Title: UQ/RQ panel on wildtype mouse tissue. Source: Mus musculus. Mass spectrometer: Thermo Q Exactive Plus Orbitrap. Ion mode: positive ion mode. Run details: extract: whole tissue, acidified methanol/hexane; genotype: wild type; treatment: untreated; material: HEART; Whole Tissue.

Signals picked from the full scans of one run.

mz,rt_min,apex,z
809.583,9.77,1.4e4,-
817.691,9.77,2.4e4,-
874.491,9.77,1.5e4,-
866.458,9.77,1.3e4,-
916.451,9.78,2.4e4,-
736.581,9.78,2.2e4,-
619.311,9.78,1.7e4,-
806.566,9.78,1.6e4,-
901.522,9.78,1.6e4,-
802.678,9.78,1.6e4,-
872.643,9.78,1.4e4,-
652.537,9.78,2.0e4,-
631.560,9.78,1.7e4,-
902.561,9.78,1.5e4,-
872.470,9.78,1.2e4,-
903.547,9.78,1.2e4,-
792.677,9.78,3.0e4,1
845.464,9.78,3.0e4,-
917.469,9.78,2.4e4,-
819.594,9.78,2.3e4,-
892.473,9.78,1.9e4,-
633.584,9.78,1.5e4,-
701.510,9.78,3.1e4,-
702.523,9.78,2.1e4,-
718.534,9.78,2.0e4,-
918.487,9.78,1.3e4,-
884.474,9.78,1.3e4,-
775.547,9.78,1.3e4,-
751.527,9.78,1.2e4,-
726.517,9.79,1.9e4,-
865.589,9.79,1.5e4,-
894.478,9.79,1.2e4,-
703.529,9.79,2.6e4,1
801.690,9.79,2.3e4,-
879.503,9.79,2.1e4,-
823.450,9.79,1.3e4,1
804.561,9.79,1.1e4,-
839.558,9.79,2.7e4,-
858.425,9.79,2.3e4,-
803.471,9.79,1.2e4,-
850.476,9.80,2.3e4,-
750.528,9.80,2.1e4,-
927.523,9.80,2.0e4,-
919.498,9.80,1.6e4,-
843.465,9.80,1.3e4,-
842.458,9.80,1.3e4,-
859.420,9.80,2.2e4,-
893.652,9.80,1.4e4,-
880.441,9.80,2.0e4,-
874.653,9.80,1.1e4,-
876.501,9.80,2.6e4,-
676.502,9.80,2.0e4,-
868.465,9.80,1.6e4,-
851.479,9.80,1.6e4,-
602.523,9.81,1.9e4,-
864.585,9.81,1.7e4,-
891.476,9.81,1.3e4,-
864.439,9.81,1.8e4,-
793.693,9.81,1.8e4,-
826.675,9.81,1.6e4,1
702.523,9.81,1.6e4,-
915.454,9.81,1.5e4,-
714.507,9.81,1.4e4,-
816.569,9.81,2.5e4,-
946.539,9.81,2.4e4,-
653.547,9.81,2.3e4,-
842.445,9.81,2.0e4,-
718.540,9.81,1.8e4,-
802.473,9.81,1.4e4,-
977.453,9.81,1.3e4,-
862.425,9.81,1.3e4,-
655.567,9.82,1.9e4,-
693.524,9.82,1.3e4,-
800.635,9.82,1.2e4,-
846.630,9.82,1.7e4,-
860.552,9.82,1.6e4,-
903.562,9.82,1.3e4,-
891.462,9.82,1.3e4,-
858.399,9.82,2.4e4,-
977.469,9.82,1.8e4,-
883.448,9.82,1.7e4,-
878.506,9.82,1.9e4,-
630.540,9.83,2.7e4,-
907.618,9.83,1.5e4,-
878.423,9.83,1.3e4,-
866.446,9.83,2.1e4,-
645.547,9.83,1.1e4,-
844.698,9.83,3.2e4,-
859.536,9.83,2.8e4,1
845.473,9.83,1.9e4,-
913.437,9.83,1.8e4,-
918.487,9.83,1.3e4,-
947.548,9.83,1.7e4,1
960.552,9.84,1.4e4,-
842.452,9.84,2.3e4,-
882.429,9.84,2.1e4,-
736.583,9.84,1.8e4,-
903.569,9.84,1.3e4,-
946.544,9.84,1.7e4,-
861.542,9.84,1.5e4,-
982.292,9.84,1.2e4,-
978.458,9.84,1.2e4,1
607.559,9.85,1.7e4,1
746.519,9.85,1.2e4,-
600.509,9.85,2.2e4,-
877.514,9.85,1.8e4,-
824.455,9.85,1.2e4,-
927.515,9.85,1.2e4,-
852.456,9.85,1.3e4,-
802.483,9.85,1.2e4,-
917.483,9.86,2.2e4,-
865.445,9.86,1.4e4,-
808.579,9.86,2.3e4,-
878.526,9.86,1.6e4,-
736.572,9.87,1.4e4,-
774.548,9.87,1.5e4,-
877.526,9.87,1.4e4,-
828.499,9.88,1.2e4,-
850.483,9.88,1.8e4,-
876.539,9.88,2.0e4,1
817.717,9.88,1.8e4,-
835.534,9.89,1.2e4,-
851.488,9.89,1.1e4,-
736.577,9.89,1.7e4,-
863.569,9.90,2.7e4,-
902.565,9.90,1.7e4,-
977.456,9.90,1.5e4,-
878.411,9.90,1.4e4,-
881.451,9.91,1.6e4,-
859.534,9.91,2.8e4,-
724.519,9.91,1.3e4,-
928.581,9.91,1.2e4,-
882.432,9.92,2.0e4,-
803.468,9.92,1.7e4,-
819.445,9.92,1.4e4,-
809.588,9.92,1.3e4,-
858.422,9.93,1.5e4,-
876.555,9.93,1.6e4,-
944.505,9.93,2.5e4,1
903.570,9.93,1.2e4,-
870.707,9.93,2.1e4,-
926.520,9.93,1.9e4,-
752.534,9.93,1.2e4,-
882.424,9.94,1.6e4,-
842.459,9.94,1.4e4,-
931.524,9.94,1.3e4,-
849.478,9.94,1.2e4,-
864.447,9.94,2.8e4,-
821.444,9.94,1.6e4,-
844.671,9.94,2.3e4,-
865.437,9.94,1.7e4,-
774.543,9.94,1.5e4,-
890.460,9.94,1.4e4,-
718.544,9.95,2.1e4,-
818.442,9.95,3.1e4,-
794.548,9.95,1.1e4,-
902.595,9.96,1.8e4,-
803.481,9.96,1.3e4,-
800.632,9.96,1.3e4,-
844.462,9.96,1.8e4,-
864.585,9.96,1.3e4,-
859.409,9.96,1.2e4,1
880.598,9.96,1.8e4,-
882.447,9.97,1.3e4,-
839.569,9.97,1.2e4,-
708.500,9.97,1.1e4,-
764.234,9.98,2.2e4,-
861.547,9.98,1.6e4,-
870.698,9.98,1.8e4,-
866.455,9.98,1.2e4,-
886.545,9.99,1.9e4,-
902.568,9.99,1.5e4,-
811.620,10.00,2.9e4,-
832.657,10.00,1.4e4,-
876.410,10.00,1.2e4,-
794.530,10.00,1.3e4,-
817.695,10.00,1.2e4,-
697.480,10.01,2.8e4,-
723.509,10.01,2.5e4,-
870.453,10.01,1.1e4,-
886.422,10.01,1.4e4,-
935.582,10.01,1.2e4,-
783.573,10.01,3.0e4,-
908.524,10.01,2.0e4,-
883.528,10.02,1.5e4,-
698.483,10.02,1.3e4,-
954.420,10.02,1.1e4,-
809.600,10.02,2.7e4,-
780.553,10.02,2.5e4,-
747.498,10.02,1.4e4,-
881.509,10.02,3.1e4,1
866.439,10.02,3.0e4,1
944.451,10.02,2.6e4,1
912.584,10.02,2.2e4,1
934.594,10.02,1.6e4,-
892.461,10.02,1.5e4,1
771.510,10.02,1.4e4,-
999.512,10.02,1.4e4,-
970.473,10.02,1.3e4,1
866.431,10.02,2.8e4,-
832.678,10.02,2.1e4,-
856.517,10.02,1.9e4,-
835.661,10.02,1.8e4,-
832.506,10.02,1.4e4,1
862.550,10.02,1.4e4,-
903.476,10.03,2.0e4,-
877.465,10.03,1.8e4,-
857.528,10.03,1.8e4,-
747.492,10.03,1.4e4,-
832.481,10.03,2.0e4,-
719.456,10.03,1.2e4,-
756.556,10.03,2.4e4,-
837.682,10.03,2.1e4,1
860.536,10.03,1.9e4,-
781.556,10.03,1.4e4,-
833.662,10.03,1.2e4,-
858.524,10.04,2.8e4,-
801.679,10.04,1.5e4,-
945.468,10.04,1.4e4,-
794.522,10.04,1.2e4,-
811.502,10.04,1.2e4,-
835.658,10.05,1.3e4,-
824.434,10.06,2.6e4,-
824.459,10.06,2.2e4,-
844.670,10.06,2.1e4,-
878.565,10.06,1.1e4,-
880.605,10.06,2.2e4,-
693.525,10.06,1.5e4,-
947.502,10.06,1.2e4,1
891.634,10.07,2.3e4,1
903.584,10.07,1.6e4,-
850.472,10.07,2.4e4,-
798.536,10.07,1.3e4,-
845.675,10.07,1.2e4,-
861.531,10.07,1.2e4,-
830.498,10.07,1.3e4,-
844.696,10.08,2.2e4,-
821.440,10.08,1.7e4,-
801.690,10.08,1.8e4,-
892.640,10.08,1.4e4,-
839.555,10.08,1.2e4,-
746.571,10.08,1.1e4,-
808.608,10.09,3.0e4,-
864.434,10.09,2.2e4,-
877.555,10.09,1.2e4,-
882.601,10.09,1.3e4,-
944.484,10.10,1.3e4,-
864.591,10.10,1.1e4,-
891.632,10.10,2.4e4,-
861.538,10.10,1.2e4,-
819.444,10.10,1.1e4,-
848.468,10.10,2.3e4,-
855.422,10.10,1.4e4,-
845.671,10.10,1.3e4,-
880.590,10.11,2.0e4,-
870.708,10.11,1.9e4,-
890.454,10.11,1.4e4,1
765.808,10.11,1.3e4,-
822.436,10.11,1.1e4,-
718.539,10.11,2.1e4,-
743.544,10.11,1.2e4,-
839.563,10.11,1.1e4,-
774.548,10.12,1.6e4,-
880.435,10.12,1.5e4,-
864.442,10.12,2.3e4,-
846.460,10.13,1.4e4,-
803.468,10.13,2.3e4,-
835.502,10.14,1.5e4,-
854.405,10.14,2.4e4,-
803.473,10.14,1.7e4,-
801.676,10.14,1.6e4,-
838.544,10.14,2.9e4,-
870.703,10.14,1.9e4,-
859.525,10.15,2.3e4,-
841.571,10.15,2.1e4,-
844.665,10.15,2.6e4,-
816.563,10.15,2.3e4,-
835.514,10.15,2.0e4,-
903.563,10.15,1.4e4,-
780.552,10.15,1.3e4,-
764.808,10.16,2.5e4,-
944.486,10.16,1.2e4,-
864.586,10.16,1.2e4,-
891.640,10.17,2.1e4,-
854.419,10.17,1.6e4,-
860.532,10.17,1.2e4,-
800.625,10.17,1.2e4,-
794.548,10.18,1.8e4,-
765.808,10.18,1.4e4,-
802.676,10.18,1.3e4,-
880.588,10.19,2.3e4,-
891.629,10.19,1.9e4,-
870.697,10.19,1.8e4,-
829.491,10.19,1.4e4,-
861.543,10.19,1.4e4,-
849.471,10.19,1.2e4,-
764.745,10.20,2.9e4,-
880.602,10.20,2.0e4,-
926.516,10.20,1.6e4,1
907.593,10.21,1.3e4,-
790.775,10.21,1.7e4,-
859.546,10.21,2.2e4,-
891.644,10.21,1.9e4,-
746.577,10.21,1.4e4,-
847.457,10.21,1.1e4,-
864.441,10.22,1.6e4,-
928.773,10.22,1.2e4,-
870.704,10.22,1.9e4,-
736.571,10.22,1.4e4,-
790.842,10.23,1.8e4,-
891.630,10.23,1.6e4,-
776.546,10.23,1.2e4,-
841.571,10.24,2.0e4,-
903.563,10.24,1.4e4,-
686.200,10.24,1.3e4,-
816.560,10.24,1.9e4,-
861.535,10.24,1.3e4,-
752.527,10.24,1.2e4,-
872.631,10.24,1.1e4,-
770.513,10.24,1.4e4,-
880.604,10.25,2.1e4,-
870.705,10.25,1.8e4,-
846.622,10.25,1.5e4,-
817.689,10.25,1.6e4,-
864.585,10.25,1.3e4,-
861.540,10.25,1.2e4,-
746.570,10.26,1.3e4,-
752.534,10.26,1.3e4,-
703.543,10.27,1.3e4,-
870.692,10.27,1.6e4,-
775.546,10.27,1.3e4,-
859.540,10.27,2.4e4,-
845.670,10.27,1.4e4,-
600.509,10.28,2.0e4,-
817.688,10.29,1.4e4,-
775.551,10.31,1.5e4,-
841.570,10.31,2.1e4,-
708.501,10.31,1.8e4,1
903.589,10.31,1.6e4,-
839.557,10.31,1.3e4,-
870.688,10.32,1.3e4,-
907.591,10.33,1.3e4,-
903.565,10.34,1.5e4,-
886.537,10.35,1.7e4,-
876.558,10.35,2.2e4,-
790.775,10.35,1.8e4,-
874.487,10.35,1.4e4,-
878.562,10.35,1.3e4,-
834.485,10.36,2.1e4,-
870.693,10.36,1.7e4,-
752.528,10.36,1.6e4,-
794.556,10.38,1.8e4,-
600.505,10.38,1.5e4,-
863.567,10.39,1.9e4,-
846.626,10.39,1.5e4,-
845.677,10.39,1.5e4,-
817.692,10.40,1.3e4,-
844.697,10.40,2.6e4,-
903.571,10.40,1.5e4,-
607.511,10.40,1.3e4,-
860.523,10.41,1.6e4,-
764.234,10.41,1.3e4,-
833.243,10.41,1.1e4,-
870.704,10.41,1.9e4,-
790.237,10.41,1.4e4,-
820.446,10.41,1.2e4,-
844.670,10.41,2.1e4,-
880.607,10.42,2.2e4,-
835.520,10.42,1.3e4,-
886.549,10.43,1.5e4,-
865.586,10.43,1.3e4,-
890.629,10.43,2.3e4,-
834.510,10.43,1.8e4,-
736.571,10.43,1.7e4,-
600.501,10.43,1.4e4,-
848.464,10.44,2.2e4,-
886.565,10.44,1.8e4,-
890.457,10.45,1.3e4,-
878.569,10.45,1.3e4,-
844.671,10.46,2.2e4,-
903.576,10.46,1.6e4,-
803.465,10.46,1.3e4,-
907.589,10.46,1.2e4,-
863.564,10.47,2.2e4,-
708.505,10.47,2.0e4,-
870.700,10.47,1.8e4,-
703.559,10.47,1.3e4,-
832.492,10.47,1.2e4,-
835.520,10.48,1.3e4,-
817.712,10.48,1.6e4,-
890.631,10.49,2.2e4,-
861.540,10.49,1.6e4,1
809.587,10.49,1.4e4,-
703.552,10.50,1.4e4,-
902.586,10.50,3.1e4,-
801.689,10.50,2.0e4,-
764.234,10.50,1.2e4,-
801.689,10.51,2.1e4,-
844.695,10.51,2.8e4,-
832.240,10.52,1.4e4,-
